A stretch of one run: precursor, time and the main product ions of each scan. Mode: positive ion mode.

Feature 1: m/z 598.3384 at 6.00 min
126.026 (13), 146.064 (75), 147.069 (11), 162.059 (100), 163.063 (8), 190.054 (60), 191.057 (9), 208.064 (98), 209.071 (10), 227.146 (12), 245.156 (8), 319.247 (10), 337.256 (48), 338.262 (9), 355.267 (93), 356.271 (28), 462.270 (61), 463.271 (27)

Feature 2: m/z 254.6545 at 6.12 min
81.076 (42), 93.075 (52), 95.090 (52), 105.074 (43), 107.090 (87), 109.105 (67), 119.090 (44), 121.105 (42), 130.051 (46), 143.059 (48), 150.067 (46), 170.082 (57), 177.090 (67), 178.099 (55), 184.098 (40), 197.104 (49), 217.078 (52), 225.136 (100)

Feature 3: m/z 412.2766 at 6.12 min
95.090 (10), 133.106 (7), 135.121 (12), 147.120 (14), 149.137 (9), 161.137 (13), 163.153 (8), 175.154 (9), 201.168 (7), 215.183 (12), 221.155 (8), 243.215 (6), 247.173 (9), 261.188 (8), 275.202 (7), 357.281 (100), 358.283 (27), 395.226 (12)

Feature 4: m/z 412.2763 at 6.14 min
95.090 (7), 107.090 (7), 109.105 (8), 121.105 (9), 133.105 (8), 135.121 (12), 147.121 (9), 149.136 (10), 161.137 (11), 175.151 (7), 201.168 (9), 215.184 (14), 221.157 (8), 247.171 (9), 261.189 (7), 357.281 (100), 358.285 (28), 395.230 (14)

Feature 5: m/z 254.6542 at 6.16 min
93.074 (62), 95.089 (52), 105.074 (67), 107.091 (69), 109.106 (49), 119.090 (58), 130.050 (45), 143.059 (46), 147.120 (43), 170.082 (82), 177.090 (42), 199.068 (50), 203.063 (52), 207.058 (48), 217.079 (51), 225.135 (100), 231.094 (43), 253.115 (46)

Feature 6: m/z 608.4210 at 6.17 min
135.121 (4), 195.142 (3), 215.184 (4), 275.203 (4), 339.271 (5), 357.281 (100), 358.285 (27), 359.289 (4), 413.239 (4), 429.233 (4), 431.248 (17), 432.251 (5), 447.244 (11), 449.259 (42), 450.263 (13), 465.254 (4), 467.270 (18), 468.273 (5)

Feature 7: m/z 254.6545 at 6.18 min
79.059 (50), 91.059 (52), 93.075 (81), 95.091 (83), 105.074 (94), 107.090 (91), 119.090 (65), 130.051 (54), 137.059 (73), 144.067 (57), 150.067 (54), 170.082 (100), 177.089 (63), 189.048 (50), 197.105 (76), 207.058 (66), 217.078 (86), 225.138 (99)

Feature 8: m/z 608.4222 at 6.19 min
147.121 (3), 195.142 (3), 247.172 (5), 261.189 (4), 275.205 (4), 339.273 (5), 357.282 (100), 358.285 (29), 412.275 (4), 413.240 (4), 431.248 (18), 432.253 (5), 447.244 (12), 449.259 (44), 450.261 (12), 465.255 (4), 467.271 (20), 468.274 (6)

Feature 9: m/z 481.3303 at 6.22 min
306.283 (23), 307.287 (11), 313.218 (3), 335.195 (7), 341.209 (4), 353.200 (7), 357.282 (2), 397.273 (8), 398.270 (3), 414.244 (3), 431.245 (3), 432.252 (7), 437.264 (18), 438.270 (5), 449.256 (4), 450.263 (7), 468.278 (4), 481.330 (100)

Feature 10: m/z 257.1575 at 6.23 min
93.075 (30), 95.090 (40), 105.075 (33), 107.090 (50), 109.106 (30), 143.059 (29), 144.066 (29), 147.121 (31), 150.067 (29), 157.074 (32), 170.082 (49), 177.090 (41), 178.098 (33), 184.097 (39), 197.103 (31), 203.064 (28), 225.137 (100), 234.143 (38)

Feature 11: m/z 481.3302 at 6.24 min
306.281 (19), 307.286 (10), 317.183 (3), 335.193 (11), 336.198 (3), 353.202 (10), 397.272 (8), 414.237 (2), 431.249 (3), 432.253 (7), 435.248 (3), 437.266 (21), 438.267 (7), 449.258 (5), 450.262 (7), 451.267 (3), 468.276 (4), 481.330 (100)

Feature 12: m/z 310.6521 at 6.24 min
121.106 (10), 133.105 (9), 145.106 (12), 147.121 (10), 159.119 (14), 184.013 (10), 186.028 (13), 202.021 (14), 213.167 (8), 220.030 (17), 222.049 (22), 230.016 (16), 238.040 (29), 240.057 (17), 248.026 (40), 266.037 (100), 267.040 (13), 284.045 (14)

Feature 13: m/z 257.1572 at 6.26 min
81.074 (28), 91.059 (31), 93.075 (34), 95.090 (39), 105.074 (37), 107.089 (58), 109.105 (29), 130.050 (28), 144.066 (26), 150.067 (28), 170.082 (55), 177.092 (42), 178.097 (28), 184.096 (31), 197.106 (32), 203.061 (31), 217.079 (39), 225.136 (100)

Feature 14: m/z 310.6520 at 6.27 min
107.089 (9), 133.104 (9), 145.105 (9), 147.120 (8), 184.013 (8), 186.027 (11), 199.151 (8), 202.022 (18), 204.037 (11), 220.032 (27), 222.046 (16), 230.015 (18), 238.041 (33), 240.057 (27), 248.027 (50), 266.037 (100), 267.040 (10), 284.048 (13)

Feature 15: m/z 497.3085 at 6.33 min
107.089 (7), 123.048 (8), 131.074 (7), 147.121 (6), 201.099 (6), 230.124 (6), 335.194 (9), 367.220 (16), 431.252 (9), 449.262 (8), 460.358 (6), 461.294 (31), 461.792 (19), 462.299 (8), 467.270 (9), 479.311 (6), 495.311 (31), 497.305 (100)

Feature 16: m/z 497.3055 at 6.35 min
121.106 (6), 131.074 (6), 230.121 (9), 284.156 (6), 333.242 (11), 334.245 (7), 335.197 (5), 353.206 (5), 367.219 (21), 368.224 (6), 385.223 (9), 449.260 (12), 450.267 (6), 461.291 (27), 461.801 (18), 462.806 (5), 495.309 (34), 497.304 (100)

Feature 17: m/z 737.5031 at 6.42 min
241.199 (1), 277.219 (2), 415.281 (2), 735.423 (1), 737.503 (100)

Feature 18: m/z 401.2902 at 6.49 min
95.091 (5), 109.108 (6), 147.119 (9), 161.135 (13), 329.202 (5), 399.250 (5), 399.319 (9), 401.289 (100)

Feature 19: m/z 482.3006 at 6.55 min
131.076 (6), 161.136 (6), 175.116 (5), 201.099 (6), 203.148 (7), 223.131 (5), 308.300 (5), 309.297 (5), 357.279 (5), 411.326 (8), 437.265 (30), 446.287 (28), 446.790 (12), 447.311 (7), 463.287 (7), 464.282 (5), 479.260 (6), 482.298 (100)

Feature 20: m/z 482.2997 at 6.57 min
131.073 (8), 149.100 (7), 189.133 (5), 194.110 (4), 201.095 (4), 238.134 (4), 259.144 (4), 308.298 (30), 309.300 (4), 315.233 (4), 437.262 (10), 438.270 (4), 446.286 (26), 446.789 (15), 482.299 (100)

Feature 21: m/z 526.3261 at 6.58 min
131.072 (7), 142.028 (2), 161.134 (2), 163.146 (3), 201.100 (5), 230.120 (3), 259.141 (4), 284.156 (2), 490.313 (28), 490.816 (16), 491.313 (4), 491.823 (2), 523.239 (3), 526.324 (100)

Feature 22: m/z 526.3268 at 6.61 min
117.096 (4), 165.096 (4), 201.100 (4), 490.311 (24), 490.819 (16), 506.313 (4), 524.271 (4), 526.325 (100)

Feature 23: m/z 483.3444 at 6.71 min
133.089 (3), 308.296 (6), 481.282 (5), 481.332 (13), 483.345 (100)

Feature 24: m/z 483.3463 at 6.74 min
188.081 (3), 308.298 (3), 481.290 (9), 481.328 (14), 483.344 (100)

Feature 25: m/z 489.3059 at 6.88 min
117.094 (4), 135.122 (3), 355.226 (3), 447.293 (3), 453.291 (6), 453.795 (3), 486.365 (4), 487.338 (8), 487.379 (14), 489.307 (100)

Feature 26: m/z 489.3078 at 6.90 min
453.285 (6), 486.373 (4), 487.335 (9), 487.377 (11), 489.305 (100)

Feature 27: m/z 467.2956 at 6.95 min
95.089 (7), 189.132 (7), 203.146 (6), 427.290 (7), 431.281 (6), 465.306 (11), 467.295 (100)

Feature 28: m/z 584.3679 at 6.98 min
103.082 (2), 131.074 (10), 141.021 (2), 214.049 (2), 230.122 (3), 242.289 (2), 259.140 (4), 345.191 (2), 499.303 (2), 537.341 (2), 548.357 (23), 548.857 (17), 549.360 (7), 582.311 (2), 584.365 (100)

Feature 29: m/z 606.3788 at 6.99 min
107.092 (2), 131.074 (17), 199.025 (9), 201.097 (5), 217.034 (3), 230.124 (3), 259.142 (2), 557.290 (2), 570.373 (29), 570.867 (19), 571.367 (9), 603.337 (3), 603.389 (6), 604.406 (3), 606.380 (100)

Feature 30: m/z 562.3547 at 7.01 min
131.074 (8), 132.075 (2), 181.086 (2), 223.138 (2), 230.120 (2), 353.243 (2), 526.344 (29), 526.845 (18), 527.344 (9), 527.850 (3), 559.337 (2), 562.353 (100)

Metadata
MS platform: impact
Study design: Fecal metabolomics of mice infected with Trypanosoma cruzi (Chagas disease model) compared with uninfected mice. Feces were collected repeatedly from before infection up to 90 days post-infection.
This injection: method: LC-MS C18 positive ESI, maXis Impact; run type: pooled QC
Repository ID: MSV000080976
